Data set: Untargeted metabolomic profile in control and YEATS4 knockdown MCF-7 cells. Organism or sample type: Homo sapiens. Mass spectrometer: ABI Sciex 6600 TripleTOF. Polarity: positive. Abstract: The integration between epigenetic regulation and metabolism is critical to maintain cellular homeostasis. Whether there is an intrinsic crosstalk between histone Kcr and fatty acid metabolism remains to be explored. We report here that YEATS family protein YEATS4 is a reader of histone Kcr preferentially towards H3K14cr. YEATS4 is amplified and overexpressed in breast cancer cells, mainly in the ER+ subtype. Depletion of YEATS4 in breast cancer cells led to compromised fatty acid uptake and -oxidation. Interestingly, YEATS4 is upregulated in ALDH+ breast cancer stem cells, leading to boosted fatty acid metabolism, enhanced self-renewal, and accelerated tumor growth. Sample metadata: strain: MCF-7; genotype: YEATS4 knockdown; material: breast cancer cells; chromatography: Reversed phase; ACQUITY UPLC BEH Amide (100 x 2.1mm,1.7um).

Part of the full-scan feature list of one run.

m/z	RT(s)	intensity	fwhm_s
486.047	267	2.8e3	10
398.991	267	2.5e3	12
274.986	267	2.2e3	12
433.114	267	2.0e3	12
357.121	267	1.9e3	10
340.164	267	1.6e3	4
71.953	268	1.6e4	20
412.188	268	3.9e3	3
180.984	268	3.6e3	15
410.057	268	2.5e3	13
323.136	268	2.3e3	7
124.028	269	1.6e4	20
214.962	269	7.0e3	11
220.126	269	2.3e3	9
162.081	269	1.6e3	5
180.083	270	6.4e3	3
138.071	270	5.3e3	3
338.980	270	4.4e3	11
139.055	270	3.6e3	4
198.983	270	2.3e3	11
286.041	270	4.4e3	8
260.170	270	3.7e3	8
268.114	270	3.3e3	14
215.147	271	1.1e4	4
269.123	272	1.6e3	7
136.065	273	4.4e3	12
547.310	273	3.7e3	4
155.086	273	1.8e3	4
172.949	273	1.6e3	11
123.059	273	5.7e3	4
536.293	273	3.5e3	5
183.049	273	2.7e3	3
300.203	273	1.5e3	4
141.070	274	6.9e3	3
295.074	274	5.3e3	2
321.971	274	4.6e3	3
569.293	274	2.9e3	4
245.982	274	2.7e3	4
286.187	274	2.6e3	5
313.031	274	2.1e3	5
205.003	275	1.2e4	4
237.097	275	1.6e3	6
582.570	276	1.3e4	3
523.070	276	1.2e4	4
270.021	276	1.2e4	3
253.042	276	1.1e4	3
645.079	276	1.0e4	3
457.550	276	9.9e3	3
789.078	276	9.7e3	4
398.046	276	9.7e3	4
878.144	276	8.3e3	2
520.060	276	8.2e3	3
583.571	276	7.9e3	3
395.541	276	7.9e3	3
914.097	276	7.5e3	4
518.113	276	6.3e3	3
273.017	276	6.1e3	3
257.127	276	4.9e3	4
189.024	276	4.5e3	4
1023.148	276	4.2e3	3
507.166	276	4.1e3	3
648.083	276	3.6e3	3
593.561	276	3.5e3	4
125.645	276	2.8e3	4
396.540	276	2.8e3	3
601.544	276	2.7e3	3
632.188	276	2.6e3	3
656.070	276	2.6e3	3
222.019	276	2.5e3	4
1002.173	276	2.5e3	2
689.113	276	2.3e3	4
718.581	276	2.2e3	4
399.038	276	2.1e3	3
772.101	276	2.1e3	3
727.563	276	2.1e3	3
184.079	276	2.0e3	5
396.040	276	1.3e4	4
664.055	276	8.8e3	4
307.004	276	2.3e3	3
657.070	276	2.2e3	3
418.005	276	2.1e3	4
781.093	276	2.1e3	4
541.033	276	2.0e3	4
269.173	277	1.3e4	3
447.256	277	3.8e3	3
811.060	277	3.6e3	2
433.266	277	3.1e3	3
702.005	277	2.2e3	4
171.082	277	1.9e3	7
827.026	277	1.6e3	4
220.036	278	1.3e4	3
470.076	278	6.3e3	3
77.040	278	5.6e3	4
156.081	278	5.0e3	5
107.052	278	4.7e3	4
329.077	278	3.6e3	3
265.084	278	1.9e3	3
278.127	278	1.5e3	3
121.068	278	1.4e4	3
753.408	278	8.9e3	3
261.145	278	7.3e3	4
583.332	278	6.0e3	3
264.081	278	5.3e3	3
109.068	278	5.0e3	3
561.348	278	4.7e3	3
232.163	278	4.0e3	28
288.108	278	3.3e3	3
599.304	278	2.8e3	3
181.536	278	2.6e3	3
304.206	278	1.9e3	4
381.120	278	1.8e3	3
117.061	278	1.7e3	3
187.044	279	1.5e4	3
406.073	279	1.4e4	3
246.154	279	1.1e4	4
342.077	279	7.8e3	2
175.125	279	6.4e3	5
197.067	279	6.2e3	12
530.166	279	5.5e3	3
359.137	279	2.9e3	5
243.133	279	2.7e3	5
390.096	279	2.5e3	3
112.090	279	2.4e3	4
327.120	279	1.9e3	4
363.104	279	1.8e3	7
504.118	279	1.7e3	4
339.177	279	1.7e3	3
84.047	280	1.3e4	4
293.022	280	4.6e3	3
200.084	280	4.3e3	7
152.075	280	3.3e3	14
628.299	280	3.3e3	4
415.138	280	2.3e3	3
450.189	280	2.2e3	3
169.103	280	1.7e3	11
202.078	281	7.1e3	4
168.002	281	5.9e3	4
299.103	281	5.7e3	4
423.238	281	5.2e3	4
212.049	281	4.3e3	2
439.211	281	2.8e3	4
814.411	281	1.9e3	3
303.097	281	1.5e4	4
367.095	281	9.3e3	3
276.191	281	7.3e3	3
539.302	281	6.1e3	4
645.314	281	3.5e3	4
106.052	281	3.2e3	4
555.275	281	2.8e3	4
383.206	281	2.3e3	4
311.033	281	2.2e3	3
246.038	281	1.9e3	3
789.464	281	1.7e3	2
180.107	282	5.9e3	4
250.089	282	5.3e3	3
201.093	282	3.7e3	4
517.318	282	2.8e3	4
277.101	282	2.0e3	3
166.091	283	1.5e4	9
124.028	283	7.8e3	8
245.158	283	7.6e3	3
287.138	283	7.6e3	8
238.045	283	4.7e3	9
121.087	283	3.5e3	7
357.227	283	2.6e3	3
321.126	283	1.6e3	7
272.023	283	1.6e3	3
141.044	283	1.6e3	7
256.974	284	9.8e3	6
351.138	284	2.2e3	5
211.083	284	2.1e3	9
302.043	284	1.8e3	3
226.111	285	4.9e3	5
444.287	286	7.5e3	3
295.105	286	5.5e3	2
409.260	286	4.4e3	3
214.962	286	2.9e3	7
60.082	286	2.2e3	4
328.052	286	2.1e3	4
222.067	286	1.9e3	5
371.094	286	1.8e3	8
180.984	286	1.6e3	9
214.101	286	1.6e3	7
203.513	286	1.2e4	4
149.028	286	6.0e3	49
314.035	286	4.5e3	8
378.035	286	2.6e3	5
536.187	286	2.1e3	25
414.975	286	1.6e3	3
465.303	286	1.6e3	3
239.047	286	1.6e3	3
347.205	287	3.2e3	6
371.334	287	2.5e3	6
664.144	287	1.7e3	6
372.210	287	1.6e3	13
243.178	287	1.6e4	3
141.070	287	1.1e4	4
474.275	287	1.8e3	3
342.252	287	1.6e3	11
170.069	288	1.3e4	7
215.146	288	6.1e3	2
122.074	288	5.3e3	6
83.012	288	3.7e3	26
254.171	288	3.1e3	5
325.162	288	1.9e3	4
268.112	288	1.6e3	4
346.174	288	1.6e3	3
131.085	289	8.7e3	3
130.090	289	4.6e3	5
374.227	289	2.0e3	4
84.082	289	1.8e3	3
246.154	289	1.8e3	3
228.143	289	1.7e3	4
250.997	289	1.5e3	6
303.081	289	4.0e3	6
160.113	289	4.0e3	3
271.107	290	8.6e3	7
285.123	290	2.3e3	5
322.199	290	1.8e3	4
326.625	291	5.6e3	3
450.173	291	5.2e3	3
192.583	291	4.8e3	3
291.074	291	4.5e3	4
261.102	291	3.8e3	3
269.594	291	3.5e3	3
390.165	291	3.4e3	3
138.056	291	3.3e3	3
634.392	291	2.7e3	5
154.022	291	2.3e3	5
318.636	291	2.0e3	3
313.136	291	1.9e3	4
359.631	291	1.8e3	4
603.188	291	1.8e3	3
98.062	291	1.7e3	7
68.051	291	1.4e4	7
406.142	291	9.9e3	3
537.177	291	5.9e3	3
335.103	291	5.4e3	5
329.114	291	5.2e3	3
198.068	291	5.1e3	5
287.102	291	5.0e3	3
499.227	291	4.1e3	3
401.266	291	3.8e3	3
386.173	291	3.5e3	5
418.147	291	3.3e3	4
195.051	291	2.9e3	5
253.113	291	2.8e3	3
472.155	291	2.7e3	4
521.199	291	2.7e3	3
428.124	291	2.2e3	4
69.859	291	1.9e3	6
395.146	291	1.8e3	3
81.046	291	1.8e3	5
236.028	292	2.8e3	7
559.158	292	2.7e3	4
115.725	293	3.0e3	7
130.054	293	1.5e4	3
211.075	293	1.3e4	3
174.129	293	1.1e4	4
84.046	293	3.7e3	3
342.110	293	3.3e3	3
171.082	293	1.6e3	3
310.188	294	1.3e4	3
157.102	294	1.3e4	3
172.065	294	8.0e3	3
227.050	294	4.4e3	3
102.094	295	5.9e3	12
215.146	295	3.5e3	3
366.063	295	2.7e3	5
302.184	295	1.9e3	3
397.098	295	1.8e3	7
198.094	295	1.3e4	3
300.131	295	1.2e4	3
338.089	295	9.3e3	3
110.074	295	2.2e3	4
375.112	295	1.7e3	5
404.230	295	1.7e3	3
213.131	296	4.1e3	3
184.079	297	2.5e3	6
152.075	297	1.9e3	6
333.190	297	1.7e3	4
371.147	297	1.9e3	3
607.214	297	1.6e3	4
248.159	299	9.8e3	4
414.761	300	8.6e3	5
676.688	300	5.2e3	5
160.906	300	4.8e3	17
778.646	300	2.0e3	4
156.047	300	1.7e3	10
696.667	300	1.7e3	5
258.002	300	9.2e3	8
476.764	300	6.1e3	10
814.614	300	2.4e3	4
278.962	300	2.4e3	11
876.614	300	1.7e3	6
874.634	300	1.6e3	4
286.116	301	1.1e4	4
574.748	301	6.6e3	3
294.940	301	6.0e3	12
225.978	301	5.9e3	6
295.959	301	2.8e3	9
714.658	301	2.5e3	5
468.747	301	2.3e3	7
227.040	301	2.1e3	3
345.938	301	2.1e3	7
318.796	301	1.9e3	10
846.619	301	1.7e3	11
412.780	302	1.5e4	8
289.970	302	6.4e3	4
387.952	302	5.7e3	4
774.679	302	2.8e3	4
196.002	302	2.5e3	6
850.382	302	2.4e3	3
347.954	302	1.7e3	7
572.769	303	1.1e4	7
864.363	303	6.2e3	3
291.986	303	5.7e3	4
389.966	303	5.1e3	4
179.988	303	5.1e3	4
710.687	303	4.4e3	7
964.694	303	3.1e3	5
868.690	303	2.2e3	7
809.665	303	1.9e3	6
662.693	303	1.9e3	4
872.664	303	1.8e3	9
208.021	303	1.8e3	6
680.682	303	1.6e3	8
1106.578	303	1.6e3	7
242.086	303	1.6e3	4
293.984	303	1.5e3	4
292.893	303	1.6e4	5
428.812	303	1.4e4	6
666.788	303	1.4e4	4
626.850	303	1.3e4	3
668.771	303	1.2e4	4
486.856	303	1.0e4	4
392.922	303	1.0e4	7
670.754	303	9.6e3	5
194.911	303	8.7e3	5
526.792	303	8.7e3	5
608.744	303	8.6e3	5
510.761	303	8.5e3	7
584.838	303	7.1e3	4
610.737	303	7.1e3	4
768.738	303	6.7e3	4
766.750	303	6.6e3	4
708.711	303	6.4e3	6
672.741	303	6.2e3	3
808.676	303	6.2e3	5
806.690	303	6.1e3	5
770.721	303	5.7e3	4
706.724	303	5.5e3	5
810.654	303	5.2e3	7
764.769	303	4.7e3	4
624.774	303	4.3e3	5
906.654	303	4.1e3	5
488.855	303	4.1e3	4
336.903	303	4.1e3	4
908.639	303	4.0e3	5
586.837	303	3.8e3	4
630.815	303	3.7e3	5
812.639	303	3.7e3	4
238.923	303	3.5e3	5
966.685	303	3.4e3	4
804.705	303	3.3e3	4
866.718	303	3.0e3	4
968.662	303	2.9e3	5
962.717	303	2.9e3	4
277.970	303	2.8e3	3
611.720	303	2.8e3	5
904.666	303	2.7e3	6
1064.664	303	2.6e3	5
864.731	303	2.6e3	4
722.757	303	2.5e3	4
218.950	303	2.5e3	6
1004.643	303	2.4e3	4
1104.600	303	2.4e3	4
388.876	303	2.4e3	5
1062.681	303	2.3e3	4
632.790	303	2.3e3	6
740.704	303	2.3e3	4
739.712	303	2.3e3	4
862.750	303	2.3e3	3
1006.621	303	2.2e3	5
760.679	303	2.2e3	5
690.728	303	2.1e3	3
1102.626	303	2.1e3	4
660.709	303	2.0e3	6
746.660	303	2.0e3	4
691.712	303	1.9e3	4
592.745	303	1.9e3	4
661.702	303	1.9e3	5
1002.655	303	1.9e3	4
789.697	303	1.8e3	4
642.723	303	1.8e3	8
490.902	303	1.7e3	7
634.766	303	1.7e3	8
838.684	303	1.7e3	4
585.928	303	1.7e3	3
1164.620	303	1.7e3	5
